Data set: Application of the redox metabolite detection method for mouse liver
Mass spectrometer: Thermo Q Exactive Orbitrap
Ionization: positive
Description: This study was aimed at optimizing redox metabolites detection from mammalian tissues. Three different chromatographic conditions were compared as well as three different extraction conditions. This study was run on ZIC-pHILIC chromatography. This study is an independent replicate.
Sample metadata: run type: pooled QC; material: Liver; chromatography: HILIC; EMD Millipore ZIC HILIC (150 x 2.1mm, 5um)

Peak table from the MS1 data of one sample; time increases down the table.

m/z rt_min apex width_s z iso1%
236.017 9.91 3.5e4 13 - -
169.122 9.91 3.5e4 60 - -
214.180 9.91 3.5e4 55 - -
198.974 9.91 3.3e4 10 - -
163.079 9.91 3.3e4 17 - -
332.999 9.91 3.2e4 78 - -
436.074 9.91 2.7e4 6 - -
400.305 9.91 2.5e4 14 - -
493.408 9.91 2.4e4 25 - -
237.169 9.91 2.4e4 19 - -
280.162 9.91 2.3e4 21 - -
291.252 9.91 1.9e4 17 - -
113.107 9.94 1.2e5 85 - -
111.092 9.94 1.2e5 72 - -
561.013 9.94 1.1e5 9 - -
218.078 9.94 1.1e5 11 - -
190.047 9.94 8.8e4 11 - -
251.994 9.94 8.6e4 16 - -
582.994 9.94 5.8e4 9 - -
412.944 9.94 5.7e4 11 - -
258.984 9.94 5.5e4 13 - -
116.107 9.94 4.5e4 48 - -
167.154 9.94 4.4e4 92 - -
155.010 9.94 4.4e4 13 - -
230.095 9.94 4.4e4 15 - -
220.999 9.94 4.0e4 8 - -
388.986 9.94 3.9e4 10 - -
554.994 9.94 3.5e4 8 - -
340.267 9.94 3.3e4 41 - -
200.165 9.94 3.3e4 56 - -
362.210 9.94 3.1e4 8 - -
328.111 9.94 3.1e4 18 - -
222.112 9.94 3.0e4 35 - -
520.436 9.94 3.0e4 49 - -
380.337 9.94 2.7e4 21 - -
410.980 9.96 1.1e5 13 - -
404.962 9.96 6.5e4 11 - -
375.002 9.96 5.6e4 11 - -
284.053 9.96 5.3e4 19 - -
184.181 9.96 5.0e4 88 - -
447.004 9.96 4.7e4 10 - -
199.017 9.96 4.4e4 11 - -
600.519 9.96 4.4e4 62 - -
367.004 9.96 4.2e4 11 - -
576.976 9.96 4.0e4 6 - -
302.063 9.96 4.0e4 18 - -
277.043 9.96 3.9e4 16 - -
257.999 9.96 3.9e4 13 - -
324.045 9.96 3.4e4 16 - -
270.004 9.96 3.4e4 11 - -
336.140 9.96 3.0e4 7 - -
308.091 9.96 2.7e4 13 - -
153.127 9.96 2.2e4 19 - -
238.966 9.99 9.2e4 20 - -
622.032 9.99 8.4e4 10 - -
232.958 9.99 6.6e4 15 - -
644.014 9.99 3.8e4 8 - -
272.942 9.99 3.5e4 12 - -
206.067 9.99 3.5e4 111 - -
173.154 9.99 3.4e4 44 - -
294.962 9.99 3.3e4 19 - -
149.060 9.99 3.0e4 21 - -
388.181 9.99 2.8e4 17 - -
752.513 9.99 2.5e4 23 - -
314.147 9.99 2.4e4 39 - -
431.384 9.99 2.2e4 35 - -
497.057 10.02 1.1e5 11 - -
519.039 10.02 1.0e5 11 - -
310.113 10.02 5.2e4 12 - -
491.032 10.02 4.2e4 18 - -
476.321 10.02 3.7e4 59 - -
138.091 10.02 2.2e4 8 - -
472.001 10.05 7.9e4 15 - -
541.021 10.05 6.0e4 10 - -
274.990 10.05 4.5e4 15 - -
120.065 10.05 4.0e4 34 - -
358.123 10.05 3.9e4 12 - -
184.980 10.05 3.9e4 11 - -
468.016 10.05 2.9e4 10 - -
430.994 10.05 2.7e4 9 - -
708.487 10.05 2.5e4 19 - -
183.149 10.05 2.5e4 10 - -
195.088 10.05 2.3e4 19 - -
183.102 10.05 2.0e4 12 - -
249.063 10.09 8.9e4 14 - -
97.028 10.09 8.0e4 12 - -
405.009 10.09 7.5e4 15 - -
245.113 10.09 7.0e4 16 - -
360.150 10.09 6.6e4 35 - -
276.119 10.09 5.2e4 11 - -
422.036 10.09 4.6e4 15 - -
168.123 10.09 3.1e4 78 - -
370.100 10.09 2.8e4 11 - -
381.079 10.09 2.7e4 15 - -
212.043 10.12 6.6e4 15 - -
213.016 10.12 5.7e4 15 - -
168.066 10.12 3.2e4 13 - -
625.114 10.12 3.2e4 11 - -
180.159 10.12 2.8e4 20 - -
186.185 10.12 2.7e4 50 - -
173.154 10.12 2.6e4 24 - -
112.051 10.12 2.5e4 11 - -
158.118 10.12 2.1e4 11 - -
227.063 10.16 6.4e4 13 - -
214.969 10.16 4.6e4 13 - -
646.036 10.16 4.5e4 13 - -
390.989 10.16 3.1e4 13 - -
178.131 10.16 2.9e4 35 - -
226.097 10.16 2.5e4 9 - -
511.096 10.20 1.1e5 13 - -
250.051 10.20 6.6e4 18 - -
674.034 10.20 6.4e4 13 - -
251.034 10.20 3.9e4 20 - -
172.072 10.20 3.8e4 15 - -
437.345 10.20 3.2e4 72 - -
214.180 10.20 3.2e4 28 - -
450.158 10.20 3.0e4 9 - -
468.389 10.20 2.6e4 13 - -
252.159 10.20 2.5e4 11 - -
250.000 10.20 2.5e4 18 - -
235.056 10.20 2.2e4 9 - -
223.064 10.20 2.0e4 13 - -
117.102 10.20 1.9e4 9 - -
196.980 10.23 1.0e5 22 - -
174.998 10.23 8.3e4 20 - -
156.987 10.23 6.4e4 24 - -
236.998 10.23 5.9e4 20 - -
144.987 10.23 3.7e4 20 - -
260.053 10.23 3.6e4 9 - -
125.038 10.23 3.0e4 15 - -
191.066 10.23 2.8e4 11 - -
451.007 10.23 2.5e4 13 - -
132.102 10.23 2.3e4 13 - -
118.068 10.23 2.2e4 11 - -
157.170 10.23 2.2e4 9 - -
255.008 10.27 1.2e5 22 - -
278.012 10.27 2.9e4 20 - -
280.162 10.27 2.7e4 35 - -
185.117 10.27 2.3e4 9 - -
131.118 10.27 2.3e4 9 - -
109.101 10.27 2.0e4 20 - -
439.142 10.31 3.7e4 13 - -
293.989 10.31 3.5e4 20 - -
188.176 10.31 3.0e4 20 - -
127.075 10.31 2.9e4 44 - -
251.047 10.31 2.5e4 9 - -
380.336 10.31 2.3e4 9 - -
472.339 10.31 2.2e4 13 - -
115.075 10.31 2.2e4 11 - -
570.457 10.31 2.0e4 9 - -
159.149 10.31 1.8e4 26 - -
120.066 10.31 1.7e4 9 - -
231.097 10.34 3.2e4 11 - -
177.091 10.34 3.0e4 28 - -
138.091 10.34 2.8e4 13 - -
493.349 10.34 2.4e4 13 - -
262.103 10.34 2.0e4 9 - -
759.220 10.34 1.8e4 20 - -
125.107 10.34 1.7e4 9 - -
144.927 10.38 9.1e4 26 - -
141.051 10.38 7.3e4 572 - -
162.929 10.38 6.4e4 28 - -
415.000 10.38 4.9e4 11 - -
203.956 10.38 3.9e4 26 - -
157.029 10.38 2.8e4 22 - -
189.149 10.38 2.5e4 15 - -
178.123 10.38 2.4e4 18 - -
126.103 10.38 2.4e4 13 - -
157.086 10.38 2.3e4 13 - -
123.117 10.38 2.3e4 22 - -
274.910 10.38 2.3e4 15 - -
168.138 10.38 2.2e4 33 - -
197.008 10.38 2.2e4 18 - -
140.959 10.38 2.1e4 13 - -
79.021 10.38 1.9e4 9 - -
220.133 10.38 1.9e4 13 - -
183.138 10.38 1.8e4 9 - -
168.946 10.42 4.1e4 22 - -
137.984 10.42 3.9e4 39 - -
143.107 10.42 3.2e4 15 - -
90.055 10.42 2.8e4 20 - -
215.103 10.42 1.6e4 9 - -
202.922 10.45 1.0e5 28 - -
186.944 10.45 5.5e4 22 - -
234.918 10.45 4.9e4 22 - -
364.121 10.45 4.1e4 18 - -
299.121 10.45 3.9e4 13 - -
122.006 10.45 3.5e4 31 - -
120.972 10.45 3.1e4 20 - -
243.965 10.45 2.7e4 15 - -
173.165 10.45 2.4e4 15 - -
358.980 10.45 2.3e4 22 - -
236.897 10.45 2.0e4 11 - -
283.957 10.45 2.0e4 9 - -
164.067 10.49 1.2e5 370 - -
151.112 10.49 4.0e4 150 - -
521.381 10.49 2.7e4 42 - -
198.001 10.49 2.3e4 18 - -
116.002 10.49 2.2e4 11 - -
150.998 10.49 2.1e4 11 - -
158.118 10.49 1.9e4 9 - -
143.154 10.49 1.8e4 22 - -
239.014 10.53 7.9e4 18 - -
207.972 10.53 4.5e4 11 - -
226.097 10.53 2.7e4 18 - -
188.129 10.53 2.5e4 9 - -
185.117 10.53 2.3e4 13 - -
240.142 10.53 2.3e4 20 - -
166.064 10.53 1.9e4 13 - -
424.363 10.53 1.8e4 9 - -
185.990 10.56 1.2e5 15 - -
262.151 10.56 4.3e4 13 - -
200.975 10.56 3.7e4 15 - -
220.178 10.56 2.5e4 24 - -
112.051 10.56 2.4e4 28 - -
600.519 10.56 2.3e4 15 - -
178.131 10.56 1.9e4 11 - -
120.966 10.56 1.9e4 11 - -
252.123 10.56 1.8e4 13 - -
232.140 10.60 1.2e5 18 - -
178.993 10.60 9.6e4 13 - -
200.165 10.60 3.0e4 33 - -
280.105 10.60 2.9e4 18 - -
131.118 10.60 2.4e4 11 - -
685.202 10.60 2.4e4 15 - -
197.154 10.60 2.2e4 9 - -
252.159 10.60 2.2e4 18 - -
141.066 10.60 2.1e4 13 - -
183.102 10.60 2.1e4 22 - -
368.023 10.60 1.9e4 9 - -
278.269 10.60 1.8e4 9 - -
488.300 10.60 1.7e4 11 - -
305.000 10.64 1.2e5 18 - -
124.059 10.64 2.5e4 31 - -
145.050 10.64 2.5e4 13 - -
335.073 10.67 9.6e4 15 - -
217.950 10.67 8.8e4 72 - -
74.098 10.67 4.6e4 11 - -
424.959 10.67 3.0e4 13 - -
260.010 10.67 2.7e4 26 - -
159.138 10.67 2.2e4 22 - -
186.149 10.67 2.2e4 22 - -
220.133 10.67 1.7e4 13 - -
382.865 10.67 1.7e4 9 - -
262.907 10.71 1.2e5 15 - -
218.984 10.71 1.1e5 39 - -
220.925 10.71 9.4e4 42 - -
239.932 10.71 5.3e4 68 - -
109.028 10.71 5.0e4 13 - -
357.055 10.71 3.7e4 13 - -
335.134 10.71 2.9e4 13 - -
180.904 10.71 2.8e4 18 - -
148.060 10.71 2.7e4 20 - -
207.005 10.71 2.6e4 13 - -
332.005 10.71 2.5e4 20 - -
185.092 10.71 2.3e4 13 - -
236.995 10.71 2.1e4 18 - -
203.007 10.74 6.4e4 48 - -
631.149 10.74 5.7e4 13 - -
300.891 10.74 4.1e4 22 - -
198.906 10.74 3.7e4 37 - -
402.977 10.74 3.2e4 15 - -
145.170 10.74 3.0e4 24 - -
284.888 10.74 2.8e4 9 - -
240.096 10.74 2.6e4 48 - -
327.253 10.74 2.5e4 35 - -
177.958 10.74 2.5e4 35 - -
278.063 10.74 2.3e4 13 - -
195.088 10.74 2.1e4 13 - -
223.096 10.74 2.1e4 9 - -
238.180 10.74 2.1e4 11 - -
157.122 10.74 1.9e4 9 - -
157.029 10.74 1.8e4 9 - -
223.075 10.78 8.4e4 13 - -
372.951 10.78 5.9e4 24 - -
276.155 10.78 4.9e4 15 - -
290.134 10.78 3.7e4 13 - -
408.272 10.78 3.4e4 88 - -
173.154 10.78 3.3e4 37 - -
221.111 10.78 3.3e4 42 - -
143.082 10.78 3.2e4 31 - -
74.098 10.78 3.1e4 13 - -
394.352 10.78 2.9e4 50 - -
570.457 10.78 2.6e4 22 - -
176.924 10.78 2.6e4 13 - -
107.070 10.78 2.6e4 18 - -
394.933 10.78 2.5e4 24 - -
180.159 10.78 2.5e4 9 - -
708.488 10.78 2.2e4 13 - -
476.322 10.78 2.0e4 9 - -
261.037 10.82 8.3e4 20 - -
169.122 10.82 3.3e4 70 - -
432.988 10.82 2.6e4 11 - -
245.056 10.82 2.5e4 11 - -
139.075 10.82 2.4e4 28 - -
369.428 10.82 2.4e4 26 - -
612.181 10.82 2.3e4 26 - -
274.975 10.85 1.1e5 24 - -
335.011 10.85 9.1e4 18 - -
527.158 10.85 7.5e4 26 - -
522.203 10.85 5.8e4 22 - -
140.995 10.85 5.3e4 13 - -
74.097 10.85 4.9e4 15 - -
214.047 10.85 3.6e4 13 - -
268.967 10.85 3.5e4 11 - -
336.105 10.85 3.1e4 15 - -
144.102 10.85 3.1e4 20 - -
156.991 10.85 2.5e4 20 - -
255.026 10.85 2.4e4 9 - -
372.066 10.85 2.4e4 18 - -
123.080 10.85 2.1e4 24 - -
185.154 10.85 2.0e4 15 - -
170.117 10.85 1.8e4 11 - -
346.041 10.89 5.9e4 28 - -
309.984 10.89 4.9e4 18 - -
389.132 10.89 4.8e4 15 - -
482.997 10.89 3.5e4 11 - -
469.049 10.89 3.4e4 9 - -
303.047 10.89 3.1e4 13 - -
512.415 10.89 2.9e4 11 - -
460.269 10.89 2.6e4 13 - -
139.039 10.89 2.5e4 11 - -
159.065 10.89 2.1e4 18 - -
183.138 10.89 1.9e4 20 - -
278.269 10.89 1.9e4 15 - -
198.001 10.89 1.6e4 9 - -
421.321 10.93 3.5e4 26 - -
116.071 10.93 2.3e4 18 - -
304.161 10.96 3.6e4 15 - -
220.182 10.96 3.0e4 57 - -
137.046 10.96 2.9e4 13 - -
135.080 10.96 2.6e4 26 - -
143.107 10.96 2.5e4 44 - -
115.123 10.96 2.4e4 15 - -
570.998 10.96 2.3e4 15 - -
226.097 10.96 2.3e4 31 - -
124.041 10.96 2.1e4 22 - -
146.081 10.96 1.9e4 15 - -
193.122 10.96 1.9e4 9 - -
182.165 10.96 1.8e4 9 - -
508.003 11.00 9.9e4 22 - -
426.991 11.00 8.7e4 15 - -
654.060 11.00 5.7e4 13 - -
633.007 11.00 4.6e4 13 - -
74.099 11.00 3.5e4 20 - -
308.950 11.00 3.5e4 22 - -
216.018 11.00 3.2e4 24 - -
312.167 11.00 3.0e4 46 - -
180.904 11.00 2.7e4 15 - -
567.061 11.00 2.5e4 11 - -
280.162 11.00 2.4e4 15 - -
185.092 11.00 2.2e4 18 - -
236.113 11.00 2.2e4 18 - -
759.220 11.00 2.1e4 15 - -
127.112 11.00 1.9e4 20 - -
445.119 11.00 1.9e4 11 - -
529.970 11.04 5.4e4 20 - -
226.159 11.04 3.0e4 90 - -
252.123 11.04 2.5e4 24 - -
157.028 11.04 2.4e4 18 - -
521.381 11.04 2.3e4 15 - -
253.118 11.04 2.0e4 9 - -
195.968 11.04 1.9e4 13 - -
342.139 11.07 5.9e4 15 - -
238.898 11.07 3.5e4 35 - -
200.165 11.07 2.9e4 61 - -
535.264 11.07 2.8e4 13 - -
142.086 11.07 2.6e4 26 - -
101.060 11.11 3.7e4 66 - -
125.096 11.11 2.8e4 88 - -
287.221 11.11 2.7e4 44 - -
493.349 11.11 2.6e4 13 - -
185.117 11.11 2.4e4 22 - -
211.169 11.11 2.3e4 18 - -
198.112 11.11 2.1e4 13 - -
686.200 11.11 2.1e4 18 - -
317.149 11.11 2.0e4 9 - -
443.038 11.15 3.9e4 11 - -
506.006 11.15 3.5e4 13 - -
430.011 11.15 3.5e4 11 - -
465.020 11.15 2.9e4 13 - -
327.252 11.15 2.8e4 46 - -
424.363 11.15 2.6e4 46 - -
612.181 11.15 2.6e4 18 - -
188.129 11.15 2.2e4 26 - -
131.118 11.15 2.0e4 18 - -
98.984 11.18 6.9e4 20 - -
444.332 11.18 3.9e4 68 - -
291.129 11.18 3.4e4 11 - -
90.091 11.18 3.2e4 96 - -
125.038 11.18 3.0e4 31 - -
417.040 11.18 2.7e4 18 - -
127.075 11.18 2.7e4 46 - -
561.081 11.18 2.6e4 22 - -
358.980 11.18 2.5e4 9 - -
297.058 11.18 2.5e4 13 - -
557.246 11.18 2.4e4 9 - -
332.005 11.18 2.3e4 24 - -
336.310 11.18 2.2e4 22 - -
244.190 11.18 2.2e4 18 - -
